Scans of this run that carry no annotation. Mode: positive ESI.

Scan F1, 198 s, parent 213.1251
strong (>30%): 125.9611 213.1244
medium (5-30%): 84.9279 111.0101 112.9917 138.0218 138.9829 143.9732 195.1106 197.0972

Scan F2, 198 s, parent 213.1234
strong (>30%): 213.1221
medium (5-30%): 84.9284 125.9602 145.0166 189.0566 195.1140 197.0878
weak (<5%): 97.0352 111.0130 112.9882

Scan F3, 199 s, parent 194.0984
strong (>30%): 135.0174 194.0989
medium (5-30%): 111.0514 112.9649 123.0008 136.0220 138.9814 152.8685 170.9961 176.1004

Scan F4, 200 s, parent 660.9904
strong (>30%): 188.9364 294.8249 451.4094 500.8734 523.0544 525.4706 557.0026 622.0310 658.8422 659.0309

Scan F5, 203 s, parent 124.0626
strong (>30%): 124.0632
medium (5-30%): 81.0396 83.9072 84.9281 99.9190 102.9242 106.0050 106.9787 113.9347 116.9449

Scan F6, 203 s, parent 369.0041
strong (>30%): 176.8546 188.0825 197.0615 205.8726 251.9191 271.9187 295.9434 339.9930 340.9425 353.2261

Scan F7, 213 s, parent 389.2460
strong (>30%): 110.9450 179.0400 192.0575 195.0013 212.9694 220.9620 254.9179 263.0742 282.9143 368.9991

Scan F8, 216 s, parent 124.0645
strong (>30%): 81.9847 82.9471 99.9238 105.9768 113.9360

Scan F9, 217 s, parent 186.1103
strong (>30%): 163.0943
medium (5-30%): 74.9939 84.9282 127.0670 145.0806 145.9065 161.9444 163.9200 181.1034 186.1099

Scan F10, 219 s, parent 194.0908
strong (>30%): 135.0185
medium (5-30%): 76.9428 84.9309 137.0869 152.9251 153.9259 168.9439 171.0367 177.0982 178.0614

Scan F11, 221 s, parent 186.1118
strong (>30%): 145.0811 163.0940
medium (5-30%): 83.0554 84.9295 101.9226 127.0674 135.0605 143.9114 153.0764 181.1040

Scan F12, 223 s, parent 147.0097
strong (>30%): 105.9760 123.9895 147.0078
medium (5-30%): 104.0149 114.0632 118.0363 122.0007 122.9846 133.9852 135.0556

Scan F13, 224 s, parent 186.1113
strong (>30%): 127.0680 145.0810 163.0929 163.9186
medium (5-30%): 89.0148 143.9740 164.0969 165.0310 181.1093 186.1105

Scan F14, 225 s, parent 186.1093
strong (>30%): 145.0801 163.0945
medium (5-30%): 74.9921 84.9301 109.0764 127.0681 163.9166 164.0978 181.1063 186.1124

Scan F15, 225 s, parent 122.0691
strong (>30%): 122.0696
medium (5-30%): 81.9074 98.9227 105.0398 109.9141 113.9171 113.9389 115.9180 117.9335 119.0198

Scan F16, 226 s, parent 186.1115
strong (>30%): 127.0683 145.0824 163.0947
medium (5-30%): 75.0006 81.8801 84.9289 99.0344 128.9219 157.0103 186.1103

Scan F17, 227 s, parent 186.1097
strong (>30%): 145.0814 163.0936
medium (5-30%): 74.9930 84.9280 97.0184 121.0812 127.0690 128.0717 144.0527 181.1040

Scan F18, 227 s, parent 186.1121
strong (>30%): 127.0682 145.0802 163.0947
medium (5-30%): 74.9931 76.9722 84.9286 163.9176 164.0963 181.1048 181.9285

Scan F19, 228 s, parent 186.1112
strong (>30%): 127.0691 145.0818 163.0938
medium (5-30%): 74.9966 84.9292 99.0303 146.0837 163.9172 181.1064 186.1143

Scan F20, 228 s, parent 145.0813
strong (>30%): 103.9808
medium (5-30%): 78.9889 84.9294 101.9175 117.0447 121.9917 123.9917 128.0800 133.9866 139.9621

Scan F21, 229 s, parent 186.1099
strong (>30%): 127.0710 145.0814 163.0932 186.1109
medium (5-30%): 99.0349 101.0125 123.9225 129.9511 164.0949 181.1030

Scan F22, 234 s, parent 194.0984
strong (>30%): 135.0188 194.1012
medium (5-30%): 109.0793 125.0195 140.9809 147.9054 151.9118 152.0553 162.0307 181.0301

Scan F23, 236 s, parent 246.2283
strong (>30%): 124.0612 246.2265
medium (5-30%): 88.0448 148.0661 176.9860 184.8631 185.0994 204.8692 221.9949 228.8966

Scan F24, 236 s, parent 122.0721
strong (>30%): 122.0703
medium (5-30%): 81.9019 91.9268 97.9038 98.9217 99.9186 106.0378 113.9377
weak (<5%): 115.9107

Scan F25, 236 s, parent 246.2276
strong (>30%): 246.2276
medium (5-30%): 124.0622 228.2167
weak (<5%): 88.0458 102.9940 196.8989 219.9338 224.8778 228.1414 231.9023

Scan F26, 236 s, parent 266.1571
strong (>30%): 266.1576
medium (5-30%): 90.9492 135.0593 172.9986 176.9167 179.0850 190.9781 227.0415 249.0755 264.1606

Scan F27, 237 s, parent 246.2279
strong (>30%): 246.2271
medium (5-30%): 124.0610 227.1661
weak (<5%): 99.9547 106.0578 191.1116 201.9402 204.0901 204.8711 229.1677

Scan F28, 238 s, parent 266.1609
strong (>30%): 266.1590
medium (5-30%): 97.0352 197.0630 198.0751 209.8801 214.9054 214.9689 219.1622 231.1548 233.9091

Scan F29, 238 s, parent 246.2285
strong (>30%): 246.2287
medium (5-30%): 124.0617 228.2165
weak (<5%): 88.0474 106.0604 143.0121 166.9173 169.0652 224.9912 227.0578

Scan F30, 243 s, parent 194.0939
strong (>30%): 89.0296 135.0209 153.9119 170.9384
medium (5-30%): 99.9601 133.9427 139.9161 165.0110 169.9775 188.8967

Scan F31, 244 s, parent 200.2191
strong (>30%): 200.2185
medium (5-30%): 101.9177 124.9418 128.9288 131.0823 148.8623 157.9820 158.9390 159.0351 161.1459

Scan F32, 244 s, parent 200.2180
strong (>30%): 200.2191
medium (5-30%): 112.9378 117.9068 130.9749 148.9900 158.9399 164.9795 167.9272 175.9961 182.9397

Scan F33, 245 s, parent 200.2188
strong (>30%): 200.2197
medium (5-30%): 80.9176 116.1219 150.9494 155.9857 158.9434 176.9356 177.9594 179.0645 182.9472

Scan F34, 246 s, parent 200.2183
strong (>30%): 200.2203
medium (5-30%): 85.0351 115.9330 116.1163 117.9104 125.9384 158.9371 162.9627 176.9621 191.9239

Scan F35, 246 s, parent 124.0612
strong (>30%): 124.0612
medium (5-30%): 100.0068 113.9375

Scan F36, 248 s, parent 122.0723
strong (>30%): 122.0704
medium (5-30%): 81.9075 87.9908 97.9060 98.9213 99.9193 113.9351
weak (<5%): 109.9163 112.9418

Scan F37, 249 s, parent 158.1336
strong (>30%): 158.1339
medium (5-30%): 84.9298 97.0396 107.9515 110.9475 113.9842 115.9291 115.9714 124.9410 135.9439

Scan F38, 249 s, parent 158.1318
strong (>30%): 158.1323
medium (5-30%): 102.0622 115.9300 117.0453 135.9217
weak (<5%): 90.9464 98.9462 103.0701 106.9619 136.9732

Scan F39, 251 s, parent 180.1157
strong (>30%): 180.1150
medium (5-30%): 93.9445 123.0148 123.0521 130.0117 134.9687 140.9360 153.9706 158.0677 161.9630

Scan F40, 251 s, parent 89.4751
strong (>30%): 77.9670 86.9738
medium (5-30%): 74.9650 82.9662

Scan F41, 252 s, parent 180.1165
strong (>30%): 180.1171
medium (5-30%): 84.9337 95.9449 138.9848 146.0604 152.9974 158.0542 158.1366 161.9700 168.9502

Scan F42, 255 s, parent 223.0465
strong (>30%): 142.9552 207.0150 223.0469
medium (5-30%): 182.9370 190.9814 191.9798 192.0504 199.9809 208.0132 212.9933

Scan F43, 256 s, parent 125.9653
strong (>30%): 84.9281
medium (5-30%): 102.9418 120.9556

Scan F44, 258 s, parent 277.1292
strong (>30%): 277.1264
medium (5-30%): 82.0465 168.0154 193.9590 213.0141 219.0821 229.9782 235.0024 236.9683 273.0143

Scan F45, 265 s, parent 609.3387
strong (>30%): 609.3444
medium (5-30%): 109.0279 158.9406 277.9544 307.1446 317.8893 329.9403 388.9307 540.9118 553.8652

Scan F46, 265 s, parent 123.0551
strong (>30%): 99.9196 103.9808 109.9150 110.0099 110.9187 113.9365 123.0539
medium (5-30%): 90.9184 105.9775 115.9137

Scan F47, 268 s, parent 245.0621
strong (>30%): 245.0643
medium (5-30%): 101.0337 113.0054 134.9540 136.9990 158.0166 184.8915 191.0722 214.9145 222.8781

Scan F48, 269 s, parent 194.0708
strong (>30%): 135.0193
medium (5-30%): 84.9284 97.0695 101.9189 107.9318 108.0199 133.9377 137.0370 150.9550 151.9241

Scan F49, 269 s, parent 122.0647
strong (>30%): 98.9228 112.9376 113.9386
medium (5-30%): 79.9532 79.9686 80.9086 88.9783 97.9017 108.9288 109.9162

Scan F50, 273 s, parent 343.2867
strong (>30%): 240.2172
medium (5-30%): 117.0087 138.9372 166.0614 241.2175 273.0106 287.0975 302.9192 324.1120 327.9667

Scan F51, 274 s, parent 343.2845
strong (>30%): 240.2187
medium (5-30%): 123.0181 127.0160 158.0496 176.9935 208.9304 232.1260 241.2203 293.1357 343.2838

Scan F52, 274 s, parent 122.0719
strong (>30%): 122.0698
medium (5-30%): 89.9208 112.9375 113.9402 115.9963
weak (<5%): 98.9241 109.9156

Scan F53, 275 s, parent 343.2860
strong (>30%): 240.2176
medium (5-30%): 186.9315 199.9312 242.9593 245.9283 259.8688 261.1307 285.8991 330.0480 341.2325

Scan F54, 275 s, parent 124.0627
strong (>30%): 124.0609
medium (5-30%): 81.9067
weak (<5%): 95.9233 103.9800 113.9368 115.9387

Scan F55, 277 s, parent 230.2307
strong (>30%): 230.2326
medium (5-30%): 86.9250 148.0781 150.0352 152.9786 162.8973 180.1541 180.9526 204.9493 212.2173

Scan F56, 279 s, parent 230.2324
strong (>30%): 230.2334
medium (5-30%): 86.0640 149.0756 155.0776 157.0522 160.8881 186.0297 188.0249 212.1488 212.2179

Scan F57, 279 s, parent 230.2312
strong (>30%): 230.2299
medium (5-30%): 99.0145 114.8913 125.9624 144.0360 144.0736 149.1039 149.9141 206.0980 222.1442

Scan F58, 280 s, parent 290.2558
strong (>30%): 290.2557
medium (5-30%): 157.0600 216.9292 223.0134 233.9590 236.0104 237.9000 242.2296 248.9380 252.9843

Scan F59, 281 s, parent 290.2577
strong (>30%): 242.2348 290.2570
medium (5-30%): 126.0404 189.0742 203.1290 229.9890 243.2294 249.9664 267.0599 288.2408

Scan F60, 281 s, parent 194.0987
strong (>30%): 135.0208 194.0980
medium (5-30%): 108.9331 118.8837 130.9740 137.0327 149.1113 155.9511 165.0398 191.9222

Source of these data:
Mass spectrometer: maXis
Run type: blank
Project: 20200205 FecalKit LCMS Evaluation
MassIVE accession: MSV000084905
